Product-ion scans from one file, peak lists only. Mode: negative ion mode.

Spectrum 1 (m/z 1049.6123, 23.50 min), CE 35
{448.306, 46} {449.309, 5} {528.263, 100} {529.266, 11} {550.245, 13}

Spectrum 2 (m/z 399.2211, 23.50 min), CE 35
{287.132, 7} {318.207, 29} {319.211, 22} {319.229, 5} {337.275, 100} {338.278, 16} {354.273, 6} {355.194, 29} {355.227, 8} {355.264, 6} {355.285, 9} {380.253, 6} {380.289, 8} {381.264, 31} {381.300, 13}

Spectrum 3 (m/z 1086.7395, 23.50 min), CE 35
{794.570, 100} {795.573, 27}

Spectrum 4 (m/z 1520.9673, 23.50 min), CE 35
{480.309, 100} {481.312, 14} {530.301, 64} {531.305, 10} {975.640, 22} {976.643, 8} {1025.633, 12} {1026.636, 6}

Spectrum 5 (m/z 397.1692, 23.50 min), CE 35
{253.075, 29} {316.257, 19} {335.295, 34} {351.147, 38} {352.168, 26} {353.162, 14} {353.182, 26} {353.269, 45} {353.306, 42} {360.134, 15} {378.146, 77} {378.273, 19} {379.146, 25} {379.249, 100} {379.285, 87} {379.358, 18} {380.252, 12} {397.169, 23}

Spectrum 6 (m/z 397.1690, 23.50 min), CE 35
{287.133, 7} {297.243, 8} {335.260, 13} {335.295, 31} {351.217, 12} {352.257, 10} {352.294, 14} {353.180, 23} {353.269, 41} {353.306, 46} {361.275, 5} {367.122, 5} {378.273, 17} {379.249, 100} {379.285, 64} {379.357, 9} {380.252, 11} {397.168, 10}

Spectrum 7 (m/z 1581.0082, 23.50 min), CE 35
{480.309, 29} {530.325, 27} {531.328, 4} {540.330, 31} {541.333, 6} {590.345, 25} {591.349, 5} {1025.656, 6} {1085.679, 6} {1530.993, 100} {1531.996, 82} {1532.999, 38} {1534.000, 13} {1557.009, 30} {1558.012, 27} {1559.015, 13} {1560.141, 10} {1561.134, 6}

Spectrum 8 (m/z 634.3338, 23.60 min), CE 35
{255.233, 5} {281.249, 8} {435.251, 26} {458.294, 17} {461.268, 9} {462.273, 4} {480.309, 4} {506.325, 20} {520.341, 8} {530.325, 43} {531.328, 6} {566.346, 64} {567.349, 11} {574.312, 100} {575.315, 18} {604.604, 4}

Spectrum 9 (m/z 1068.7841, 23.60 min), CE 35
{311.224, 100} {312.227, 10} {742.538, 99} {743.542, 24}

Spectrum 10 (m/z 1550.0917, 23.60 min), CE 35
{742.538, 100} {743.541, 25} {792.530, 74} {793.534, 20} {1500.099, 38} {1501.102, 27}

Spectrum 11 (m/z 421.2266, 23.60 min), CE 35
{152.995, 42} {227.128, 65} {283.264, 18} {284.267, 79} {285.270, 12} {291.090, 28} {341.269, 22} {359.295, 12} {375.148, 9} {376.288, 10} {377.163, 14} {377.269, 30} {377.306, 34} {385.135, 10} {402.144, 100} {403.145, 81} {403.285, 27} {404.146, 8}

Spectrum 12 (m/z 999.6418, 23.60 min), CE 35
{281.249, 6} {478.294, 100} {479.297, 12}
